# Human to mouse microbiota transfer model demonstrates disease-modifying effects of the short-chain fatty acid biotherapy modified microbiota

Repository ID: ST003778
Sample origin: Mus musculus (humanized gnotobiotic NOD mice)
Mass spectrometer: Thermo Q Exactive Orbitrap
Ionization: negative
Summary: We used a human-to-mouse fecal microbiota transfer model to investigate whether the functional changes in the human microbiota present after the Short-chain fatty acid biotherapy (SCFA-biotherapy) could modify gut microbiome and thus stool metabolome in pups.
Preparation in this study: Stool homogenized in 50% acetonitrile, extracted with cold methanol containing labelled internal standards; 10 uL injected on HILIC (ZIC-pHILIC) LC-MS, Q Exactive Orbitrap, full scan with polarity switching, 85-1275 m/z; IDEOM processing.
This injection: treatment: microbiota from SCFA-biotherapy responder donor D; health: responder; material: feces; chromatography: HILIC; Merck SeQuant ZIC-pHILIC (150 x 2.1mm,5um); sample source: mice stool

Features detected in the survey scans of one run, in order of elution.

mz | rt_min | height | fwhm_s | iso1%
272.0262 | 12.74 | 4.2e5 | 17 | -
199.0278 | 12.74 | 4.1e5 | 14 | -
194.0819 | 12.74 | 3.5e5 | 25 | -
136.0330 | 12.76 | 6.7e5 | 17 | -
267.0248 | 12.76 | 4.9e5 | 15 | -
299.0865 | 12.76 | 4.8e5 | 15 | -
252.0874 | 12.76 | 4.7e5 | 33 | -
511.2506 | 12.76 | 4.0e5 | 28 | -
225.0494 | 12.76 | 3.6e5 | 20 | -
387.1515 | 12.76 | 3.5e5 | 38 | -
198.0397 | 12.76 | 3.4e5 | 33 | -
461.1335 | 12.76 | 3.3e5 | 33 | -
154.0618 | 12.77 | 1.0e6 | 28 | -
413.1300 | 12.77 | 9.1e5 | 16 | -
156.0776 | 12.77 | 6.7e5 | 17 | -
218.0539 | 12.77 | 4.3e5 | 15 | -
294.9030 | 12.79 | 7.3e5 | 72 | -
391.1362 | 12.79 | 5.5e5 | 14 | -
334.8956 | 12.79 | 3.8e5 | 68 | -
314.1359 | 12.79 | 3.6e5 | 15 | -
122.0245 | 12.80 | 2.2e6 | 16 | 11
403.0857 | 12.82 | 3.3e5 | 16 | -
335.1466 | 12.82 | 3.3e5 | 18 | -
196.0723 | 12.83 | 1.2e6 | 23 | -
374.1564 | 12.83 | 3.3e5 | 25 | -
162.9598 | 12.85 | 3.2e6 | 94 | -
228.9314 | 12.85 | 2.5e6 | 83 | -
94.9804 | 12.85 | 1.8e6 | 4 | -
110.0245 | 12.85 | 1.0e6 | 27 | -
258.1818 | 12.85 | 6.6e5 | 20 | -
152.0826 | 12.85 | 6.0e5 | 19 | -
124.0071 | 12.85 | 3.7e5 | 13 | -
355.1499 | 12.85 | 3.7e5 | 24 | -
194.0432 | 12.86 | 1.2e6 | 30 | -
231.0870 | 12.86 | 1.1e6 | 77 | -
347.1105 | 12.86 | 7.6e5 | 31 | -
451.3280 | 12.86 | 6.8e5 | 78 | -
329.1105 | 12.86 | 6.7e5 | 15 | -
325.1152 | 12.86 | 6.0e5 | 15 | -
188.9947 | 12.86 | 4.3e5 | 13 | -
